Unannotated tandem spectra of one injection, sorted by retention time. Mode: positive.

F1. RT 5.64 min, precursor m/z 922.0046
  '922.007': 100
  '677.974': 29
  '789.990': 26
  '566.971': 22
  '351.933': 18
  '249.926': 17
  '238.952': 17
  '790.981': 15
  '423.783': 14
  '86.096': 13

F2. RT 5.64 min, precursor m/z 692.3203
  '692.318': 100
  '71.051': 36
  '646.130': 14
  '678.366': 10
  '288.948': 8

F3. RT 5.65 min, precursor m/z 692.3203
  '692.312': 100
  '87.098': 91
  '423.190': 52
  '607.308': 38
  '601.414': 25
  '589.289': 21
  '271.273': 15
  '675.335': 15

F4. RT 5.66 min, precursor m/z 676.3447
  '676.344': 100
  '492.207': 7
  '587.232': 6
  '648.703': 5
  '588.276': 3
  '376.157': 3
  '526.252': 2
  '213.097': 2

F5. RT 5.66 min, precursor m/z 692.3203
  '692.320': 100
  '528.159': 20
  '276.154': 16
  '229.813': 15
  '547.898': 12
  '444.205': 2

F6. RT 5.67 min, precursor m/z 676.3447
  '676.345': 100
  '514.393': 1
  '639.198': 1

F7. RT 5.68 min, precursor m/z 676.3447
  '676.344': 100
  '162.013': 11
  '659.342': 8
  '203.104': 5
  '236.152': 5
  '448.960': 4
  '647.291': 4
  '540.270': 3
  '83.050': 2
  '225.200': 2

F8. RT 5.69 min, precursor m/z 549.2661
  '123.042': 100
  '259.113': 89
  '184.072': 81
  '534.316': 68
  '104.108': 50
  '363.163': 47
  '173.080': 30
  '197.232': 16
  '404.780': 14

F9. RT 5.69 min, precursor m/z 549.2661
  '522.263': 100
  '161.095': 46
  '478.238': 33
  '366.817': 22
  '124.044': 22
  '153.108': 20
  '69.032': 19
  '104.104': 18
  '479.255': 16
  '507.239': 13

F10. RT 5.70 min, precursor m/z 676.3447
  '676.344': 100
  '89.058': 2
  '540.263': 2
  '133.084': 1
  '64.979': 1
  '613.335': 1
  '557.152': 1
  '143.115': 1

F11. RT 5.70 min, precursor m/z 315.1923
  '315.193': 100
  '188.913': 30
  '288.804': 29
  '301.690': 24
  '195.140': 21
  '175.111': 16
  '254.845': 4
  '288.851': 1

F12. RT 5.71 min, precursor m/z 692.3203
  '692.314': 100
  '424.737': 60
  '114.053': 34
  '415.936': 33
  '250.053': 22
  '678.359': 21
  '647.017': 14
  '666.663': 11

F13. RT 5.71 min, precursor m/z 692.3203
  '375.174': 100
  '468.324': 94
  '549.701': 6

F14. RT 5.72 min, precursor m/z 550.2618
  '550.264': 100
  '155.070': 31
  '405.061': 20
  '191.094': 17
  '501.206': 11
  '489.229': 10
  '184.071': 8
  '259.118': 6
  '241.106': 6
  '175.108': 6

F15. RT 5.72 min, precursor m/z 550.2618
  '69.033': 100
  '123.077': 48
  '142.096': 41
  '115.959': 35
  '478.240': 35
  '104.108': 29
  '84.958': 27
  '522.274': 27
  '156.074': 26
  '421.214': 20

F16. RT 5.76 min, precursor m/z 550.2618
  '550.263': 100
  '89.058': 51
  '547.321': 43
  '259.114': 24
  '184.072': 22
  '260.119': 18
  '531.133': 17
  '465.931': 16
  '535.240': 14
  '478.238': 13

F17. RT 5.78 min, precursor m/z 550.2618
  '550.261': 100
  '155.070': 88
  '517.309': 22
  '314.208': 21
  '450.194': 17
  '418.236': 16
  '437.224': 15
  '173.191': 12
  '281.131': 7
  '431.186': 2

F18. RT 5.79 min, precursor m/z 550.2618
  '191.090': 100
  '550.263': 66
  '155.069': 46
  '69.035': 41
  '509.299': 30
  '479.241': 27
  '425.221': 26
  '483.313': 24
  '341.123': 22
  '87.044': 21

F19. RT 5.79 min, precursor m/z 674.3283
  '674.325': 100
  '671.956': 29
  '133.086': 29
  '253.168': 14
  '667.800': 10
  '634.925': 9
  '235.170': 5
  '283.092': 3
  '664.588': 1

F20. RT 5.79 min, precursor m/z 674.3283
  '174.098': 100
  '136.076': 89
  '658.332': 86
  '142.053': 80
  '659.334': 35
  '647.225': 21
  '647.287': 11

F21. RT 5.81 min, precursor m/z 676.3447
  '676.344': 100
  '112.047': 52
  '398.182': 18
  '209.163': 7
  '524.269': 6
  '605.828': 2

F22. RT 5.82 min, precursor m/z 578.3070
  '560.291': 100
  '578.315': 65
  '390.808': 51
  '232.073': 45
  '83.086': 36
  '351.196': 30
  '562.314': 30
  '177.110': 28
  '545.215': 26
  '543.312': 25

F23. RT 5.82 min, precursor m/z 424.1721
  '424.169': 100
  '274.101': 30
  '325.234': 21
  '183.115': 20
  '181.115': 19
  '359.791': 13
  '237.162': 13
  '214.016': 12
  '260.090': 11
  '299.007': 8

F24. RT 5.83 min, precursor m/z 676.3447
  '676.345': 100
  '59.049': 18
  '478.732': 4
  '456.208': 4
  '587.274': 3
  '259.081': 3
  '403.788': 2
  '59.069': 1

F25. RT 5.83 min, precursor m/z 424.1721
  '424.169': 100
  '212.090': 18
  '270.072': 15
  '351.152': 14
  '274.108': 12
  '81.069': 11
  '139.079': 10
  '259.076': 10
  '70.066': 9
  '268.071': 8

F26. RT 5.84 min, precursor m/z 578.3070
  '578.308': 100
  '133.083': 19
  '389.119': 16
  '564.239': 11
  '535.161': 9
  '375.012': 9
  '346.187': 5
  '563.437': 4

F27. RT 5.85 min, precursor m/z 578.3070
  '193.101': 100
  '235.054': 41
  '279.118': 39
  '545.217': 35
  '294.727': 33
  '578.309': 25
  '488.208': 17
  '225.190': 11
  '150.982': 2

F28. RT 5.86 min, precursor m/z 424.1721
  '424.172': 100
  '183.112': 12
  '174.052': 10
  '212.090': 9
  '261.089': 8
  '151.025': 7
  '291.208': 7
  '281.117': 7
  '213.068': 4
  '363.149': 3

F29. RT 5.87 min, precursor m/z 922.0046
  '922.008': 100
  '248.109': 10
  '250.911': 7
  '378.838': 6
  '714.186': 5
  '835.575': 3

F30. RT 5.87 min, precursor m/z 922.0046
  '922.009': 100
  '789.991': 39
  '321.929': 28
  '51.003': 23
  '348.967': 22
  '679.969': 19
  '584.963': 17
  '301.151': 13
  '677.971': 12
  '432.933': 12

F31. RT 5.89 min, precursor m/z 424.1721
  '198.146': 100
  '70.063': 77
  '135.031': 48
  '86.096': 25
  '279.135': 24
  '351.138': 23
  '248.133': 16
  '211.108': 10
  '303.194': 10
  '266.032': 2

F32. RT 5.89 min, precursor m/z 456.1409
  '456.142': 100
  '188.106': 40
  '275.055': 25
  '351.263': 24
  '352.870': 19
  '161.134': 14
  '184.209': 10

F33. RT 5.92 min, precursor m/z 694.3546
  '694.353': 100
  '659.710': 9
  '676.343': 8
  '271.113': 6
  '580.815': 4
  '518.976': 4
  '585.946': 2
  '273.130': 2
  '634.069': 2
  '688.312': 1

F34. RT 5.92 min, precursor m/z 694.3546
  '694.355': 100
  '271.113': 80
  '676.343': 54
  '677.346': 39
  '272.117': 20
  '678.342': 14
  '542.276': 13
  '673.895': 11
  '211.091': 10
  '664.818': 10

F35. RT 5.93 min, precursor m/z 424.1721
  '424.171': 100
  '274.105': 9
  '193.029': 6
  '356.769': 5
  '296.120': 4
  '397.182': 3
  '316.194': 3
  '379.224': 3
  '270.239': 3
  '344.061': 2

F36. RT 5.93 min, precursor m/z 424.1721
  '67.053': 100
  '105.068': 82
  '306.798': 42
  '58.961': 37
  '70.064': 32
  '184.099': 31
  '367.900': 5

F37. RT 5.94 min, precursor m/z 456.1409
  '456.140': 100
  '303.075': 28
  '58.960': 26
  '107.086': 9

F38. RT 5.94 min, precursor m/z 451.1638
  '331.129': 100
  '256.905': 50
  '227.045': 33
  '451.159': 27
  '316.892': 26
  '165.031': 25
  '175.017': 23
  '166.033': 22
  '321.019': 21
  '339.035': 16

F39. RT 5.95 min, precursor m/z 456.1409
  '80.053': 100
  '157.122': 97
  '456.140': 93
  '273.147': 44

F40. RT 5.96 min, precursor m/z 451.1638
  '395.100': 100
  '339.038': 39
  '331.128': 32
  '451.160': 23
  '360.791': 19
  '438.139': 17
  '376.825': 15
  '101.060': 13
  '223.093': 10
  '313.117': 7

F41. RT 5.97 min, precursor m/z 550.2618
  '550.261': 100
  '64.976': 13
  '438.816': 13
  '509.846': 12
  '435.800': 7
  '466.009': 7
  '343.155': 5
  '403.191': 4
  '248.183': 2
  '488.132': 2

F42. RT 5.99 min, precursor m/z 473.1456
  '473.142': 100
  '402.817': 24
  '173.132': 9
  '100.071': 7
  '99.989': 3

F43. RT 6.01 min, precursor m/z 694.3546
  '694.354': 100
  '676.344': 11
  '678.347': 7
  '235.143': 7
  '141.049': 6
  '271.113': 6
  '562.085': 2
  '615.928': 2
  '690.192': 2
  '665.216': 1

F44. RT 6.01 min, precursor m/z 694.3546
  '676.342': 100
  '271.112': 82
  '694.357': 69
  '677.345': 38
  '272.115': 30
  '135.040': 24
  '221.183': 24
  '578.266': 17
  '512.258': 12
  '321.132': 12

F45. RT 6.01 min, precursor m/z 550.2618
  '550.264': 100
  '380.701': 48
  '253.137': 43
  '209.078': 19
  '367.247': 14
  '328.144': 14
  '486.246': 10
  '397.839': 6

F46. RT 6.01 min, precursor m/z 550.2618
  '522.264': 100
  '171.114': 67
  '159.079': 55
  '550.259': 44
  '235.090': 27
  '364.090': 24
  '239.071': 19
  '486.220': 18
  '189.104': 18
  '64.979': 15

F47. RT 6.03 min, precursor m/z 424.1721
  '424.172': 100
  '274.101': 10
  '160.035': 9
  '165.039': 6
  '248.166': 5
  '259.079': 5
  '164.032': 3
  '323.121': 3
  '228.085': 3
  '289.921': 3

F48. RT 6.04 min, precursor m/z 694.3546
  '694.354': 100
  '252.163': 6
  '608.265': 6
  '585.357': 5
  '177.110': 4
  '347.208': 3
  '677.371': 2
  '388.188': 2
  '692.686': 2

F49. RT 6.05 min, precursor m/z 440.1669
  '125.007': 100
  '141.069': 94
  '123.115': 89
  '216.102': 82
  '137.060': 78
  '176.030': 68
  '81.068': 64
  '316.113': 44
  '93.030': 31
  '156.095': 30

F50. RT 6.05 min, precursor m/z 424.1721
  '424.174': 100
  '212.089': 13
  '183.103': 11
  '164.031': 10
  '250.114': 9
  '213.092': 8
  '201.121': 7
  '358.805': 6
  '351.149': 5
  '260.082': 5

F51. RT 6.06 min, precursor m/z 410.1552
  '260.088': 100
  '410.159': 85
  '366.860': 43
  '393.218': 24
  '389.819': 22
  '321.113': 21
  '201.052': 4

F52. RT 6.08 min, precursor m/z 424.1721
  '424.172': 100
  '201.121': 44
  '293.179': 39
  '274.103': 19
  '254.025': 17
  '212.093': 16
  '408.417': 13
  '242.079': 12
  '171.036': 10
  '191.178': 10

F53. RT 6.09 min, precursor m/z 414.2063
  '414.206': 100
  '197.081': 6
  '289.064': 3

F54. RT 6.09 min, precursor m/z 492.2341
  '492.234': 100
  '277.212': 7
  '419.174': 5
  '451.123': 5
  '282.922': 3
  '121.099': 2
  '310.261': 2
  '460.710': 2
  '266.144': 1

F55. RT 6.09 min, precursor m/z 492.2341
  '492.233': 100
  '437.179': 28
  '359.826': 27
  '171.059': 26
  '385.208': 19
  '284.778': 14
  '223.034': 14
  '185.027': 13
  '314.790': 9
  '110.077': 1

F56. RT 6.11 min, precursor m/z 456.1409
  '456.140': 100
  '439.280': 36
  '342.191': 19
  '127.074': 18
  '406.159': 15
  '307.078': 12
  '132.102': 7

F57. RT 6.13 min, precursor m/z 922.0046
  '922.010': 100
  '681.015': 13
  '864.375': 7
  '545.955': 6
  '905.412': 4

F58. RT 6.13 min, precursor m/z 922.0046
  '922.010': 100
  '167.937': 23
  '86.097': 17
  '880.428': 11
  '715.331': 10
  '527.241': 7
  '497.286': 4
  '497.688': 4
  '770.998': 2
  '790.991': 2

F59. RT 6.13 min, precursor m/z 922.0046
  '922.008': 100
  '321.929': 75
  '585.240': 60
  '677.975': 49
  '675.964': 42
  '565.960': 41
  '789.989': 38
  '678.951': 35
  '789.905': 34
  '624.265': 33

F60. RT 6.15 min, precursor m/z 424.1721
  '424.170': 100
  '151.037': 53
  '184.096': 42
  '133.061': 38
  '213.085': 26
  '338.101': 23
  '365.012': 18
  '99.987': 18
  '212.090': 11
  '220.933': 10

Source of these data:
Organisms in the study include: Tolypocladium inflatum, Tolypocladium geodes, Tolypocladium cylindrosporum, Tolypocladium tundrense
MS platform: 6545 Q-TOF LC/MS
Preparation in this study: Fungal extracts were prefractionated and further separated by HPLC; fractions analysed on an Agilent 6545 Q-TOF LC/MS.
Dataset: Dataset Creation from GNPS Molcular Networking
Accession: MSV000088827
